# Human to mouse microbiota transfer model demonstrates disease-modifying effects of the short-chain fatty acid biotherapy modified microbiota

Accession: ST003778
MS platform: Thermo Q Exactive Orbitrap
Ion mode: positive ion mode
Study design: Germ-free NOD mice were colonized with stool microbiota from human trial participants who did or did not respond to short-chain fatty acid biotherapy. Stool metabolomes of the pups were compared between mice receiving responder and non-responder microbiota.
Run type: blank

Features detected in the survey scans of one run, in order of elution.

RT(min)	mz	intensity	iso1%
12.57	968.776	3.2e5	-
12.57	129.139	3.1e5	-
12.57	132.130	2.9e5	-
12.57	778.831	2.8e5	-
12.57	235.922	2.8e5	-
12.57	842.804	2.4e5	-
12.57	132.094	2.4e5	-
12.57	215.176	1.2e5	-
12.57	679.572	1.2e5	-
12.57	256.139	1.2e5	-
12.57	170.951	1.1e5	-
12.57	163.133	1.1e5	-
12.57	86.060	1.0e5	-
12.57	148.040	8.6e4	-
12.58	610.866	4.0e5	-
12.58	225.132	3.5e5	-
12.58	166.975	2.9e5	-
12.58	296.052	2.4e5	-
12.58	769.812	2.2e5	-
12.58	105.043	1.5e5	-
12.58	149.118	1.1e5	-
12.58	581.840	9.3e4	-
12.60	128.968	4.2e5	-
12.60	122.048	2.0e5	-
12.60	275.914	1.6e5	-
12.60	392.288	1.4e5	-
12.60	1021.757	1.4e5	-
12.60	212.014	8.4e4	-
12.60	404.233	8.2e4	-
12.62	122.097	4.0e5	-
12.62	464.335	3.1e5	-
12.62	206.042	2.2e5	-
12.62	614.811	1.3e5	-
12.62	114.067	1.0e5	-
12.63	674.839	3.1e5	-
12.63	212.129	2.6e5	-
12.63	663.849	2.4e5	-
12.63	255.146	2.3e5	-
12.63	579.866	1.9e5	-
12.63	340.328	1.7e5	-
12.63	527.888	1.3e5	-
12.63	703.501	9.6e4	-
12.63	172.097	9.5e4	-
12.63	156.139	8.3e4	-
12.65	758.821	3.4e5	-
12.65	592.830	2.1e5	-
12.65	212.069	1.8e5	-
12.65	261.110	1.6e5	-
12.65	288.108	1.4e5	-
12.65	270.895	1.4e5	-
12.65	102.034	1.1e5	-
12.65	194.104	1.1e5	-
12.65	272.013	1.0e5	-
12.65	398.840	9.4e4	-
12.66	452.357	1.5e5	-
12.66	128.992	1.5e5	-
12.66	373.259	1.3e5	-
12.66	163.112	1.0e5	-
12.66	360.182	1.0e5	-
12.68	292.877	3.0e5	-
12.68	853.794	1.8e5	-
12.68	168.069	9.8e4	-
12.68	633.852	9.3e4	-
12.69	621.857	2.6e5	-
12.69	122.050	2.3e5	-
12.69	358.894	2.3e5	-
12.69	128.917	1.4e5	-
12.69	111.056	1.2e5	-
12.71	236.923	1.5e5	-
12.71	440.830	1.2e5	-
12.71	184.061	9.9e4	-
12.71	172.170	9.7e4	-
12.72	694.849	3.8e5	-
12.72	132.965	1.6e5	-
12.72	171.186	1.5e5	-
12.72	222.123	1.2e5	-
12.72	142.051	1.0e5	-
12.72	123.091	1.0e5	-
12.74	362.743	3.8e5	-
12.74	212.034	3.6e5	-
12.74	134.082	1.2e5	-
12.74	111.044	1.1e5	-
12.74	155.118	1.1e5	-
12.75	165.089	3.8e5	-
12.75	122.069	3.1e5	-
12.75	705.839	2.5e5	-
12.75	212.079	1.9e5	-
12.75	210.150	1.1e5	-
12.75	173.123	8.9e4	-
12.77	654.830	3.9e5	-
12.77	249.158	3.1e5	-
12.77	1136.742	2.4e5	-
12.77	1074.741	1.7e5	-
12.77	1220.725	1.5e5	-
12.77	304.249	1.3e5	-
12.77	357.284	1.2e5	-
12.77	612.837	1.2e5	-
12.77	340.181	1.2e5	-
12.77	182.103	1.1e5	-
12.77	495.297	1.1e5	-
12.78	926.787	1.6e5	-
12.78	895.785	1.5e5	-
12.78	170.951	1.4e5	-
12.78	291.146	1.3e5	-
12.78	254.103	1.3e5	-
12.78	352.876	1.2e5	-
12.78	144.977	1.2e5	-
12.78	147.999	1.1e5	-
12.78	160.109	1.0e5	-
12.78	345.120	9.6e4	-
12.78	187.145	9.4e4	-
12.78	342.135	9.2e4	-
12.78	379.238	8.7e4	-
12.80	212.129	2.9e5	-
12.80	590.857	2.3e5	-
12.80	100.112	1.9e5	-
12.80	340.327	1.8e5	-
12.80	559.858	1.6e5	-
12.80	149.118	1.1e5	-
12.80	132.066	1.1e5	-
12.80	238.145	9.8e4	-
12.80	212.140	9.0e4	-
12.82	873.803	1.6e5	-
12.82	186.913	1.6e5	-
12.82	250.189	1.3e5	-
12.82	157.134	1.1e5	-
12.82	454.382	1.0e5	-
12.83	396.219	1.7e5	-
12.83	352.755	1.4e5	-
12.83	331.129	1.4e5	-
12.83	233.915	1.3e5	-
12.83	633.851	1.2e5	-
12.83	275.914	1.0e5	-
12.85	128.941	3.1e5	-
12.85	128.993	1.5e5	-
12.85	340.205	1.5e5	-
12.85	990.758	1.5e5	-
12.85	360.256	1.5e5	-
12.85	105.954	1.3e5	-
12.85	132.124	1.3e5	-
12.85	92.043	8.6e4	-
12.86	464.839	1.8e5	-
12.86	168.088	1.2e5	-
12.86	285.743	9.4e4	-
12.86	255.113	9.0e4	-
12.86	221.118	8.9e4	-
12.88	1114.758	1.5e5	-
12.88	717.833	1.1e5	-
12.89	789.822	1.6e5	-
12.89	831.814	1.3e5	-
12.89	398.842	8.2e4	-
12.91	738.812	2.7e5	-
12.91	413.792	1.4e5	-
12.91	294.874	1.2e5	-
12.92	120.973	3.5e5	-
12.92	601.848	2.5e5	-
12.92	1021.759	1.4e5	-
12.92	636.791	1.3e5	-
12.92	528.856	1.0e5	-
12.92	621.383	9.6e4	-
12.92	342.266	9.6e4	-
12.92	296.902	9.1e4	-
12.94	234.185	1.3e5	-
12.95	340.303	2.8e5	-
12.95	100.112	1.8e5	-
12.95	277.732	1.7e5	-
12.95	453.410	1.5e5	-
12.95	861.780	1.3e5	-
12.95	477.332	1.2e5	-
12.95	228.902	1.1e5	-
12.95	163.133	9.0e4	-
12.95	581.838	8.7e4	-
12.97	808.796	1.4e5	-
12.97	205.102	9.9e4	-
12.97	340.316	9.2e4	-
12.97	348.257	8.5e4	-
12.98	462.351	1.4e5	-
12.98	381.904	1.1e5	-
12.98	658.777	1.1e5	-
12.98	801.815	1.0e5	-
12.98	170.129	9.9e4	-
12.98	171.121	9.2e4	-
12.98	142.050	9.0e4	-
12.98	238.144	8.5e4	-
13.00	341.151	3.1e5	-
13.00	238.192	2.6e5	-
13.00	161.097	1.9e5	-
13.00	162.112	1.8e5	-
13.00	128.993	1.2e5	-
13.00	215.176	1.0e5	-
13.00	500.861	1.0e5	-
13.02	145.100	3.4e5	-
13.02	130.068	1.6e5	-
13.02	319.169	1.5e5	-
13.02	86.060	1.2e5	-
13.03	240.144	1.0e5	-
13.03	354.240	9.3e4	-
13.03	226.119	9.1e4	-
13.03	297.922	8.4e4	-
13.05	236.073	3.6e5	-
13.05	227.199	1.2e5	-
13.05	211.120	1.1e5	-
13.05	222.135	8.9e4	-
13.06	209.185	3.6e5	-
13.08	352.755	1.9e5	-
13.08	191.106	1.4e5	-
13.08	340.190	1.3e5	-
13.08	454.382	9.3e4	-
13.08	157.098	8.6e4	-
13.09	147.169	8.3e4	-
13.11	203.956	2.5e5	-
13.11	258.055	2.3e5	-
13.11	128.941	1.7e5	-
13.11	220.134	1.2e5	-
13.11	679.573	1.0e5	-
13.11	262.144	9.5e4	-
13.11	146.926	8.9e4	-
13.12	128.967	2.8e5	-
13.12	393.313	1.3e5	-
13.12	137.060	1.2e5	-
13.12	509.278	1.1e5	-
13.12	155.118	1.0e5	-
13.12	147.984	9.5e4	-
13.12	235.118	9.5e4	-
13.14	462.351	1.3e5	-
13.14	979.766	1.2e5	-
13.14	313.176	9.0e4	-
13.14	187.145	9.0e4	-
13.14	495.297	8.7e4	-
13.15	340.316	1.7e5	-
13.15	464.841	1.7e5	-
13.15	612.837	1.2e5	-
13.15	185.129	1.1e5	-
13.15	216.032	9.8e4	-
13.15	873.804	9.7e4	-
13.15	253.082	9.6e4	-
13.17	122.007	3.3e5	-
13.17	212.136	1.0e5	-
13.17	158.097	8.7e4	-
13.18	100.112	1.8e5	-
13.18	272.097	9.7e4	-
13.18	173.130	9.0e4	-
13.18	215.104	8.4e4	-
13.20	128.937	2.8e5	-
13.20	128.916	1.0e5	-
13.22	154.044	1.6e5	-
13.22	171.064	1.4e5	-
13.22	679.452	1.1e5	-
13.23	1021.757	1.2e5	-
13.23	285.743	1.0e5	-
13.23	173.081	1.0e5	-
13.23	373.258	9.8e4	-
13.23	682.824	8.8e4	-
13.25	128.938	2.0e5	-
13.25	174.063	1.8e5	-
13.25	579.866	1.1e5	-
13.25	246.134	9.6e4	-
13.25	125.071	8.8e4	-
13.26	194.050	3.8e5	-
13.26	161.097	1.6e5	-
13.26	780.800	1.2e5	-
13.26	698.793	1.1e5	-
13.26	696.821	1.1e5	-
13.26	228.123	1.0e5	-
13.26	182.024	9.5e4	-
13.26	340.339	8.9e4	-
13.26	450.195	8.6e4	-
13.28	113.071	1.1e5	-
13.28	182.103	1.0e5	-
13.28	360.183	9.7e4	-
13.28	342.266	8.6e4	-
13.29	990.757	1.2e5	-
13.29	120.941	9.1e4	-
13.31	128.972	1.7e5	-
13.31	212.131	1.3e5	-
13.31	1010.770	1.2e5	-
13.31	454.382	8.9e4	-
13.31	171.121	8.5e4	-
13.31	759.322	8.4e4	-
13.32	136.950	2.4e5	-
13.32	100.112	1.8e5	-
13.32	172.097	1.1e5	-
13.32	104.107	8.8e4	-
13.32	464.850	8.5e4	-
13.34	340.227	1.6e5	-
13.34	413.862	1.3e5	-
13.34	198.186	1.2e5	-
13.34	122.547	1.1e5	-
13.34	1074.743	9.6e4	-
13.34	203.107	8.9e4	-
13.34	157.098	8.7e4	-
13.34	221.118	8.5e4	-
13.34	158.118	8.2e4	-
13.35	452.357	1.0e5	-
13.35	127.087	9.8e4	-
13.35	222.124	9.0e4	-
13.37	212.068	1.4e5	-
13.37	179.107	8.8e4	-
13.39	227.139	1.2e5	-
13.39	132.119	9.5e4	-
13.39	90.055	8.4e4	-
13.39	242.144	8.3e4	-
13.40	895.786	1.1e5	-
13.40	170.129	8.5e4	-
13.40	215.176	8.3e4	-
13.42	679.573	9.6e4	-
13.42	261.122	8.9e4	-
13.43	120.102	2.4e5	-
13.43	339.265	1.1e5	-
13.45	453.410	1.4e5	-
13.45	340.204	1.0e5	-
13.45	142.050	1.0e5	-
13.46	766.805	1.1e5	-
13.46	302.566	1.1e5	-
13.46	250.189	8.5e4	-
13.46	679.452	8.5e4	-
13.48	509.278	1.1e5	-
13.48	149.118	9.7e4	-
13.48	235.923	8.5e4	-
13.49	321.176	2.3e5	-
13.49	398.842	1.1e5	-
13.49	816.782	9.1e4	-
13.51	161.092	2.9e5	-
13.51	244.130	1.8e5	-
13.51	212.135	1.6e5	-
13.51	297.145	9.2e4	-
13.51	105.074	8.4e4	-
13.52	173.123	1.8e5	-
13.52	212.013	9.0e4	-
13.52	158.118	8.6e4	-
13.52	431.182	8.4e4	-
13.52	819.789	8.4e4	-
13.54	465.187	1.6e5	-
13.54	343.155	1.3e5	-
13.54	129.114	1.2e5	-
13.54	307.213	1.1e5	-
13.54	357.283	9.6e4	-
13.54	290.885	9.1e4	-
13.54	123.045	8.7e4	-
13.54	252.917	8.3e4	-
13.55	946.795	1.1e5	-
13.55	130.134	1.0e5	-
13.55	1074.739	9.2e4	-
13.55	215.114	9.0e4	-
13.55	760.792	8.9e4	-
13.55	528.856	8.7e4	-
13.55	621.384	8.4e4	-
13.55	142.123	8.3e4	-
13.57	413.791	1.5e5	-
13.57	392.288	1.3e5	-
13.57	777.796	1.2e5	-
13.57	987.754	9.8e4	-
13.57	100.039	9.8e4	-
13.59	212.079	2.6e5	-
13.59	212.123	1.8e5	-
13.59	340.316	1.5e5	-
13.59	462.851	1.0e5	-
13.59	345.145	8.5e4	-
13.59	612.837	8.5e4	-
13.60	150.055	1.9e5	-
13.60	530.823	1.4e5	-
13.60	137.060	1.2e5	-
13.60	348.258	9.1e4	-
13.62	147.113	9.5e4	-
13.63	212.068	2.1e5	-
13.63	212.129	2.0e5	-
13.63	218.072	8.6e4	-
13.65	453.278	1.2e5	-
13.65	180.103	9.8e4	-
13.65	182.154	9.3e4	-
13.66	212.112	3.5e5	-
13.66	355.189	1.5e5	-
13.66	128.944	1.5e5	-
13.66	253.082	8.7e4	-
13.68	226.130	1.4e5	-
13.68	317.173	1.4e5	-
13.69	355.223	1.4e5	-
13.69	235.689	1.4e5	-
13.69	452.358	9.8e4	-
13.69	239.118	8.7e4	-
13.71	152.071	2.1e5	-
13.71	464.843	1.5e5	-
13.71	235.118	1.1e5	-
13.71	227.199	1.1e5	-
13.71	168.070	8.6e4	-
13.71	313.177	8.4e4	-
13.72	278.212	2.0e5	-
13.72	203.053	1.2e5	-
13.72	212.058	1.2e5	-
13.72	769.810	1.1e5	-
13.72	842.805	9.0e4	-
13.72	258.096	8.9e4	-
13.74	129.066	1.4e5	-
13.76	252.145	2.2e5	-
13.76	178.092	1.4e5	-
13.76	177.089	1.4e5	-
13.76	293.161	9.5e4	-
13.76	614.807	9.4e4	-
13.76	262.145	9.1e4	-
13.76	184.061	8.6e4	-
